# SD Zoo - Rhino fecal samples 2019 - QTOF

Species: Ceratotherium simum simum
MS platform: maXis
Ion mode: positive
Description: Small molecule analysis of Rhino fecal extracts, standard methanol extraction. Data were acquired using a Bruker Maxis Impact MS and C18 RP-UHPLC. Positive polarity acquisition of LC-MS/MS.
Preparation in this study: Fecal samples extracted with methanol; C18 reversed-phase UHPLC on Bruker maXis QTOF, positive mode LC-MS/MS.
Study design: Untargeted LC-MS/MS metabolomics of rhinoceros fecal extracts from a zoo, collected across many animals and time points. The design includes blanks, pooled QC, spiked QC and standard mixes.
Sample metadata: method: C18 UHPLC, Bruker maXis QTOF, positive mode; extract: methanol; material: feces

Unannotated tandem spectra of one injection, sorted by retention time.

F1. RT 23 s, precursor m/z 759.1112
Dominant, over 25%: 121.065 622.029
Intermediate, 5 to 25%: 138.090 623.029
Minor, up to 5%: 122.069 540.007 558.007

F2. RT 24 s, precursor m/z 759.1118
Dominant, over 25%: 121.064 622.029
Intermediate, 5 to 25%: 138.093 623.026
Minor, up to 5%: 122.068

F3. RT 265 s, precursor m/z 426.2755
Dominant, over 25%: 301.191 426.276
Intermediate, 5 to 25%: 122.098 272.150 300.185 302.192
Minor, up to 5%: 136.112 223.093 284.167 295.149

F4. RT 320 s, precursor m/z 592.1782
Dominant, over 25%: 533.165 592.176
Intermediate, 5 to 25%: 123.042 123.079 157.018 181.086 197.076 237.106 293.144 531.152 534.162 590.163
Minor, up to 5%: 137.058 197.052 251.124 265.110 271.116 311.152

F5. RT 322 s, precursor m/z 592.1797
Dominant, over 25%: 533.161 590.171 592.176
Intermediate, 5 to 25%: 123.043 123.080 137.058 189.044 197.078 531.150 534.167 548.149 549.155
Minor, up to 5%: 105.070 253.111 291.160 311.149 363.175 474.158

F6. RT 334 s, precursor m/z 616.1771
Dominant, over 25%: 557.167 616.177
Intermediate, 5 to 25%: 123.041 137.057 139.072 163.072 169.085 179.067 181.083 195.105 209.075 255.118 393.971 477.996 540.006 558.015 558.166 614.180

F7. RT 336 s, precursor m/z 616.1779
Dominant, over 25%: 557.163 616.176
Intermediate, 5 to 25%: 123.041 147.046 151.075 157.017 179.104 193.085 237.111 269.147 279.123 283.114 311.152 343.179 475.988 540.006 558.162 614.161

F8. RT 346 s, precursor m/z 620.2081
Dominant, over 25%: 393.971 477.989 540.005 558.017 620.209
Intermediate, 5 to 25%: 331.953 351.961 395.964 413.977 415.972 455.990 457.984 475.993 541.010 559.184 561.194 562.198 618.199

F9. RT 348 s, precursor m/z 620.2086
Dominant, over 25%: 477.990 540.008 558.018 620.208
Intermediate, 5 to 25%: 269.935 289.943 331.954 351.959 353.957 393.972 413.978 415.972 455.989 475.995 541.008 561.195 605.186 618.197

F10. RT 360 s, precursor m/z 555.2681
Dominant, over 25%: 555.264
Intermediate, 5 to 25%: 123.040 137.058 137.096 175.024 181.085 193.085 197.081 209.079 221.117 223.092 235.130 237.110 307.112 307.151 509.220 527.267 553.301

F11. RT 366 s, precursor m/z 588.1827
Dominant, over 25%: 588.183
Intermediate, 5 to 25%: 123.040 137.057 181.087 197.079 237.111 269.136 529.168 530.170 533.161 573.179 586.191
Minor, up to 5%: 177.087 211.093 267.122 329.155 501.170 528.177

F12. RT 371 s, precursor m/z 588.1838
Dominant, over 25%: 588.182
Intermediate, 5 to 25%: 123.042 529.173 530.175 533.162 573.156 585.263
Minor, up to 5%: 123.080 137.057 179.066 181.083 193.086 197.076 209.080 211.088 245.165 501.177 586.170

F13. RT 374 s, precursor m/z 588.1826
Dominant, over 25%: 588.183
Intermediate, 5 to 25%: 123.041 137.057 179.068 181.083 255.121 311.146 313.272 529.168 530.159 573.157 585.268 586.185 586.273
Minor, up to 5%: 237.109 279.114 472.138 533.170

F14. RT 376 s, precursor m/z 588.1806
Dominant, over 25%: 588.182
Intermediate, 5 to 25%: 123.042 137.057 158.081 193.082 195.103 221.118 237.109 251.126 313.273 529.173 530.170 533.161 573.164 585.262 586.162
Minor, up to 5%: 285.131 319.227

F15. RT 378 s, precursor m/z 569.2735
Dominant, over 25%: 567.261 569.277
Intermediate, 5 to 25%: 123.040 137.057 165.053 181.085 193.084 195.099 197.078 209.079 251.123 267.120 295.152 309.165 323.148 325.162 353.158 497.290

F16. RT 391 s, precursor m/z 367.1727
Dominant, over 25%: 365.269
Intermediate, 5 to 25%: 79.057 93.074 98.974 119.086 123.042 135.043 135.078 137.060 181.086 193.083 197.116 223.094 249.181 255.113 282.279 347.258 348.259

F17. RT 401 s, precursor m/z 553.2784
Dominant, over 25%: 553.281
Intermediate, 5 to 25%: 523.269 551.266
Minor, up to 5%: 123.041 123.078 163.074 195.100 267.118 451.243 493.261 495.266 521.254 522.257 524.269 525.287 535.272 536.268 537.249

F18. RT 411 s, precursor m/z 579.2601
Dominant, over 25%: 286.050 287.056 561.247 562.252 579.259
Intermediate, 5 to 25%: 123.041 135.116 137.059 181.084 209.080 257.042 288.059 323.145 533.250 563.266 577.376
Minor, up to 5%: 195.102 293.138

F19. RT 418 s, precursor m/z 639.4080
Dominant, over 25%: 639.409
Minor, up to 5%: 123.041 137.057 137.095 163.070 181.084 197.081 237.109 253.110 255.120 267.126 295.117 295.147 309.129 311.147 375.259 395.205 637.392

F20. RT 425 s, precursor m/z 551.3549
Dominant, over 25%: 551.355
Intermediate, 5 to 25%: 137.056
Minor, up to 5%: 109.063 123.041 169.083 184.071 193.082 195.098 209.080 221.114 237.109 265.137 307.111 323.152 349.164 365.198 549.294 549.377

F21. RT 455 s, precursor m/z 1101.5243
Dominant, over 25%: 551.266 552.269
Intermediate, 5 to 25%: 553.251
Minor, up to 5%: 554.253

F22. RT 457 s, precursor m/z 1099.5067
Dominant, over 25%: 551.266 552.267 553.248
Intermediate, 5 to 25%: 549.248 550.253 554.247

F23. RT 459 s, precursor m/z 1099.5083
Dominant, over 25%: 551.267 552.268 553.248
Intermediate, 5 to 25%: 549.251 554.250
Minor, up to 5%: 550.254

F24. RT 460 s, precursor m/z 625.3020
Dominant, over 25%: 622.029 625.302
Intermediate, 5 to 25%: 477.990 540.006 552.275 565.281 623.032
Minor, up to 5%: 393.969 415.971 455.984 475.996 553.277 558.017 566.281 581.278

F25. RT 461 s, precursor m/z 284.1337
Dominant, over 25%: 190.100 195.091 196.100 197.107 202.099 203.108 204.116 209.093 210.107 212.131 216.097 217.105 218.130 230.094 231.118 238.125 240.128 252.125

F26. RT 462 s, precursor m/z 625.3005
Dominant, over 25%: 622.029
Intermediate, 5 to 25%: 540.006 623.031 625.300
Minor, up to 5%: 393.971 455.988 475.995 477.988 541.004 558.016

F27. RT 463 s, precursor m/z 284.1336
Dominant, over 25%: 189.091 190.099 195.091 196.100 197.107 202.099 203.108 204.114 210.113 216.097 217.105 218.130 223.088 224.112 230.095 231.120 240.124 252.126

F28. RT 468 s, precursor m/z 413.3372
Dominant, over 25%: 95.086 107.087 109.067 109.101 119.085 121.101 123.042 133.105 135.117 137.059 145.102 149.130 173.133 209.081 221.115 223.095 255.122 283.118

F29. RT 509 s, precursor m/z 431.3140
Dominant, over 25%: 431.312
Intermediate, 5 to 25%: 109.100 123.043 123.080 123.115 137.056 159.117 165.087 209.078 237.113 295.153 429.372
Minor, up to 5%: 97.066 147.080 161.099 181.083 355.113

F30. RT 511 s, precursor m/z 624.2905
Dominant, over 25%: 622.029
Intermediate, 5 to 25%: 477.991 540.006 545.256 546.258 573.252 605.277 624.290
Minor, up to 5%: 393.970 455.987 475.994 547.266 558.015 574.252 606.282

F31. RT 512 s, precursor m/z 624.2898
Dominant, over 25%: 622.029
Intermediate, 5 to 25%: 540.006 545.255 546.257 605.275
Minor, up to 5%: 393.971 455.985 475.994 477.990 558.018 573.249 606.278 624.290

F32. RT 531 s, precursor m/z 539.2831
Dominant, over 25%: 123.042 237.110 536.277 537.289 539.282
Intermediate, 5 to 25%: 137.058 163.076 179.068 179.106 181.084 193.083 195.096 223.095 235.128 267.122 293.132 295.154 509.292

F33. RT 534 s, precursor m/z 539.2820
Dominant, over 25%: 123.042 181.084 195.098 223.094 237.111 295.152 537.290 539.289
Intermediate, 5 to 25%: 137.057 179.066 193.085 197.078 235.130 251.127 279.120 293.173 353.192 536.278

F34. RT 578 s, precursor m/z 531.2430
Dominant, over 25%: 123.041 137.058 181.084 193.084 197.078 211.094 255.120 529.427
Intermediate, 5 to 25%: 179.070 183.063 209.079 237.108 251.126 267.121 269.136 295.151 325.165 529.263

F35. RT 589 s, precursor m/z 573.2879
Dominant, over 25%: 123.042 137.058 181.084 195.099 197.078 209.078 223.094 237.110 255.122 295.151 311.146 329.160 571.452
Intermediate, 5 to 25%: 193.082 211.092 309.130 571.298 573.291

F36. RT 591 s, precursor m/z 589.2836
Dominant, over 25%: 123.041 137.058 181.084 183.062 193.084 197.079 209.079 211.095 223.095 237.111 255.121 325.164 329.157 587.501 587.544
Intermediate, 5 to 25%: 271.115 283.119 311.145

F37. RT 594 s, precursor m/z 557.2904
Dominant, over 25%: 123.042 137.057 181.084 183.063 193.083 195.100 197.077 209.080 223.092 237.108 253.103 255.121 267.122 295.152 311.141
Intermediate, 5 to 25%: 177.089 239.122 251.126

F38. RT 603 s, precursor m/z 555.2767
Dominant, over 25%: 123.042 137.058 181.085 193.084 195.099 197.080 209.079 223.094 237.111 295.152 309.167
Intermediate, 5 to 25%: 177.088 179.068 239.125 251.124 255.118 311.150 553.292

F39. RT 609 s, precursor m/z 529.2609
Dominant, over 25%: 123.041 137.057 181.084 197.080 209.078 255.121
Intermediate, 5 to 25%: 121.060 138.064 179.067 195.099 211.096 237.109 251.089 251.124 267.123 271.114 283.112 527.285

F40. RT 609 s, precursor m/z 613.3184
Dominant, over 25%: 121.062 123.041 137.058 181.083 193.082 195.099 197.079 209.079 223.092 237.110 253.104 255.122 295.151 307.155 309.132 311.144 325.162 329.155

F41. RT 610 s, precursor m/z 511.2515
Dominant, over 25%: 121.063 123.042 137.057 179.069 181.082 193.084 195.099 197.076 209.078 223.093 237.110 251.125 267.119
Intermediate, 5 to 25%: 163.071 165.053 253.138 265.103 295.152

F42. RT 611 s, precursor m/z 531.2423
Dominant, over 25%: 123.042 137.057 179.068 181.083 193.082 195.100 197.078 211.093 255.121 267.119 269.137 529.262 529.459
Intermediate, 5 to 25%: 165.051 209.080 251.125 271.114 329.160

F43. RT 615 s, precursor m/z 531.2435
Dominant, over 25%: 123.042 137.057 181.084 183.063 193.084 197.079 209.078 237.109 255.121 267.120 529.421
Intermediate, 5 to 25%: 165.051 179.068 195.097 251.124 253.102 529.261 529.456

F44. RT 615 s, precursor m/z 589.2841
Dominant, over 25%: 123.042 137.057 181.084 195.098 197.078 209.078 221.116 255.121 267.122 311.144 329.156 587.470 589.289
Intermediate, 5 to 25%: 237.111 283.116 313.163 325.158 587.309

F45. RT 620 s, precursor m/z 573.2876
Dominant, over 25%: 123.043 137.057 179.105 181.083 195.099 197.079 209.079 211.092 237.110 253.104 255.120 329.156 571.502
Intermediate, 5 to 25%: 223.095 251.125 267.120 295.153 313.162

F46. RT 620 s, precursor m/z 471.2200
Dominant, over 25%: 123.041 181.083 193.082 195.099 197.076 209.078 223.094 237.109 255.118 267.121 469.240
Intermediate, 5 to 25%: 137.056 139.073 165.053 207.100 211.092 281.137 283.114

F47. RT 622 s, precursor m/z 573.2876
Dominant, over 25%: 123.041 137.057 179.067 181.083 195.099 197.080 237.109 255.120 311.144 329.159 571.505
Intermediate, 5 to 25%: 183.062 193.084 209.078 223.093 235.129 295.154 309.170

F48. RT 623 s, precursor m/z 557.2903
Dominant, over 25%: 123.042 137.057 181.083 195.099 197.078 209.078 237.109 251.127 255.121 295.150 311.148 557.290
Intermediate, 5 to 25%: 121.062 165.052 177.088 193.084 235.132 555.282

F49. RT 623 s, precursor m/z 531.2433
Dominant, over 25%: 123.042 137.057 179.068 181.084 195.099 197.078 209.080 211.094 237.108 255.120 267.121 271.115 311.146 529.264 529.397
Intermediate, 5 to 25%: 183.062 193.082 223.096

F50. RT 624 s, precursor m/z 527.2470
Dominant, over 25%: 123.042 137.056 181.083 193.084 197.079 209.078 223.095 237.108 255.119 267.121 525.305
Intermediate, 5 to 25%: 179.067 195.100 235.129 251.125 253.104 295.149 525.267

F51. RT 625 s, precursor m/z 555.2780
Dominant, over 25%: 123.042 137.056 179.068 181.084 195.099 197.078 209.078 223.093 235.130 237.110 251.126 253.105 267.121 295.152 311.147
Intermediate, 5 to 25%: 255.120 293.134 553.293

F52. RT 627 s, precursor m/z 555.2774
Dominant, over 25%: 123.042 137.057 165.053 177.089 179.066 181.084 193.082 195.099 197.079 209.079 223.093 235.128 237.109 255.121 267.121 293.137 295.151 553.289

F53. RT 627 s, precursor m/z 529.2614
Dominant, over 25%: 123.043 137.058 179.069 181.084 195.100 197.078 209.078 223.095 237.108 255.119
Intermediate, 5 to 25%: 121.063 165.052 183.063 193.085 211.094 253.103 325.162 529.261

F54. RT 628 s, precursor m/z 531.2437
Dominant, over 25%: 123.042 137.058 181.084 195.101 197.079 209.078 211.095 237.110 255.121 267.120 269.136
Intermediate, 5 to 25%: 179.069 221.117 223.095 251.124 283.116 529.265 529.410

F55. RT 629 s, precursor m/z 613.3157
Dominant, over 25%: 123.042 137.056 181.084 195.099 197.078 209.081 237.111 251.126 255.122 295.151 329.155
Intermediate, 5 to 25%: 193.084 223.091 235.130 253.108 311.147 313.160 323.146

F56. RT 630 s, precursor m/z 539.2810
Dominant, over 25%: 123.042 137.057 181.084 193.085 195.099 197.079 209.078 223.093 235.132 237.109 251.126 267.122 293.137 293.170 295.152 409.217 537.277 539.281

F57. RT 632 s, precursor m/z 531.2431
Dominant, over 25%: 123.042 137.058 179.068 181.084 193.084 195.101 197.078 209.079 211.095 237.109 255.121 529.421
Intermediate, 5 to 25%: 121.062 253.104 253.143 267.121 271.114 329.156

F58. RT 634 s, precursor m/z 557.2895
Dominant, over 25%: 123.042 137.056 181.083 195.098 197.079 209.078 223.094 237.111 255.120 295.151 311.147 313.166
Intermediate, 5 to 25%: 179.068 193.082 211.095 235.131 239.091 251.124

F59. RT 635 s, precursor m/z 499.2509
Dominant, over 25%: 123.042 137.058 179.068 179.105 181.082 195.098 197.078 209.079 223.095 235.130 237.109 251.127 255.119 295.151 369.188 497.273
Intermediate, 5 to 25%: 121.063 309.169

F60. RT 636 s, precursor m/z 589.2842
Dominant, over 25%: 123.042 137.057 181.083 193.084 195.099 197.078 237.111 251.125 255.121 295.154 311.145 325.162 329.157
Intermediate, 5 to 25%: 209.079 253.102 267.121 269.133 587.499

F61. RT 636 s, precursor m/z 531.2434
Dominant, over 25%: 123.042 137.058 179.066 181.083 195.099 197.079 209.080 237.110 255.121
Intermediate, 5 to 25%: 193.083 211.096 223.094 251.125 267.119 269.132 329.154 529.265 529.430

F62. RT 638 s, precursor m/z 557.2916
Dominant, over 25%: 123.042 137.057 181.084 193.083 195.100 197.079 209.077 223.094 237.111 251.125 253.141 255.119 295.153 309.166 311.147 555.281 557.287
Intermediate, 5 to 25%: 177.087

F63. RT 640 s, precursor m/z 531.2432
Dominant, over 25%: 123.042 137.058 179.069 181.083 193.084 195.099 197.078 209.078 211.095 237.112 255.120 267.122 283.114 529.259 529.424
Intermediate, 5 to 25%: 165.054 183.062 271.114

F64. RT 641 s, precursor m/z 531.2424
Dominant, over 25%: 123.042 137.057 181.084 183.061 193.085 195.099 197.078 209.078 211.095 223.094 237.108 255.120 529.259 529.415
Intermediate, 5 to 25%: 207.099 239.127 253.103 267.119

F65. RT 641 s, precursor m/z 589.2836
Dominant, over 25%: 123.042 137.058 165.052 181.084 193.084 195.098 197.079 209.078 211.095 221.117 237.111 255.121 295.152 311.146 325.163 329.156 587.453
Intermediate, 5 to 25%: 253.104

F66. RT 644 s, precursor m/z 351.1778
Dominant, over 25%: 123.042 179.067 181.085 209.077 235.093 291.154 293.135 349.160 349.195 351.175
Intermediate, 5 to 25%: 193.079 221.114 223.095 233.114 235.128 237.110 265.139 294.141

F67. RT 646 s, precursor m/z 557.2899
Dominant, over 25%: 123.041 137.057 181.083 193.083 195.100 197.078 209.077 223.094 235.130 237.110 255.118 295.151 311.147
Intermediate, 5 to 25%: 179.068 221.115 251.127 555.303 557.294

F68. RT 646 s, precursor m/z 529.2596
Dominant, over 25%: 123.042 137.058 181.083 195.099 197.078 209.079 223.093 237.108 255.120 267.120
Intermediate, 5 to 25%: 165.054 179.068 183.062 193.084 251.124 325.162 527.280 529.254

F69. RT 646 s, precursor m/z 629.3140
Dominant, over 25%: 123.041 137.057 179.068 181.083 183.064 195.097 197.078 209.079 211.095 223.095 237.108 255.121 295.151 311.148 323.148 325.161 329.157 629.313

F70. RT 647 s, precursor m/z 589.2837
Dominant, over 25%: 123.042 137.058 179.070 181.082 183.061 193.084 195.101 197.079 209.079 211.095 237.111 251.126 255.120 313.162 329.158 587.305 587.398 587.465

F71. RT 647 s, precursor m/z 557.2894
Dominant, over 25%: 121.064 123.042 137.057 179.068 181.082 193.082 195.099 197.078 209.078 211.093 221.115 235.130 237.109 253.142 255.120 295.152 311.144 555.303

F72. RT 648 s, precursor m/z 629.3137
Dominant, over 25%: 123.041 137.057 181.084 193.081 195.100 197.079 209.078 221.117 223.092 237.110 253.104 255.120 295.150 311.145 313.161 323.148 325.160 329.159

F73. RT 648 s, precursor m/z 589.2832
Dominant, over 25%: 123.041 137.057 179.067 181.084 197.078 209.079 211.095 237.110 255.119 295.150 329.156
Intermediate, 5 to 25%: 195.102 223.096 267.119 269.134 311.147 587.306 587.451

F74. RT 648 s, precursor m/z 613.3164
Dominant, over 25%: 123.041 137.056 179.068 181.083 183.061 195.100 197.077 209.078 221.117 223.093 237.109 253.107 253.141 255.122 295.154 311.147 313.162 329.159
